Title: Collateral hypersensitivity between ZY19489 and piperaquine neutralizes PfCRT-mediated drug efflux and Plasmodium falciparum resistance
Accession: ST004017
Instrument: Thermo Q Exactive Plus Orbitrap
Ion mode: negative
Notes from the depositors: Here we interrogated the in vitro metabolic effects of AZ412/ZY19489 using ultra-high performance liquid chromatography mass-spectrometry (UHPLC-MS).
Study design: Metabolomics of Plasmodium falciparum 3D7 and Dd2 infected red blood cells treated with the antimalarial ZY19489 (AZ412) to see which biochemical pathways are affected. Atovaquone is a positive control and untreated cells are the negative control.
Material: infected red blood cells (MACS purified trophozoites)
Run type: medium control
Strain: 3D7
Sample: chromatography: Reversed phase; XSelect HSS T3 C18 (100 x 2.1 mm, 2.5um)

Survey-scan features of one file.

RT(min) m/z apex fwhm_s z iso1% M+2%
20.25 330.185 7.8e4 5 - - -
20.25 421.249 7.7e4 20 - - -
20.25 413.259 7.1e4 6 - - -
20.25 444.253 6.9e4 13 - - -
20.25 392.278 6.5e4 4 - - -
20.26 429.254 2.1e5 8 - - -
20.26 429.371 1.5e5 10 - - -
20.26 336.196 7.4e4 11 - - -
20.26 448.308 7.0e4 4 - - -
20.26 367.213 6.3e4 2 - - -
20.27 310.240 4.6e5 6 1 18 -
20.27 453.298 2.8e5 8 1 27 -
20.27 346.217 8.5e4 6 - - -
20.27 508.413 6.8e4 5 - - -
20.27 297.227 6.5e4 9 - - -
20.28 460.333 2.2e5 6 - - -
20.28 313.239 1.1e5 6 - - -
20.28 306.185 7.5e4 4 - - -
20.28 352.214 7.0e4 12 - - -
20.29 413.105 4.4e5 5 1 24 -
20.29 429.298 3.3e5 20 1 25 26
20.29 281.224 2.3e5 6 - - -
20.29 484.377 2.3e5 6 1 29 -
20.29 449.081 2.1e5 5 - - -
20.29 465.371 2.0e5 6 1 36 -
20.29 361.251 1.4e5 14 - - -
20.29 378.267 1.4e5 7 - - -
20.29 473.126 1.3e5 5 - - -
20.29 451.078 7.6e4 3 - - -
20.29 487.319 7.4e4 64 - - -
20.29 359.212 6.2e4 7 - - -
20.30 405.254 4.6e5 9 - - -
20.30 388.227 3.0e5 7 - - -
20.30 314.235 1.7e5 6 - - -
20.30 407.251 1.3e5 8 - - -
20.30 277.229 1.2e5 5 - - -
20.30 402.266 1.0e5 20 - - -
20.30 438.360 1.0e5 4 - - -
20.30 630.561 1.0e5 8 - - -
20.30 386.271 7.9e4 6 - - -
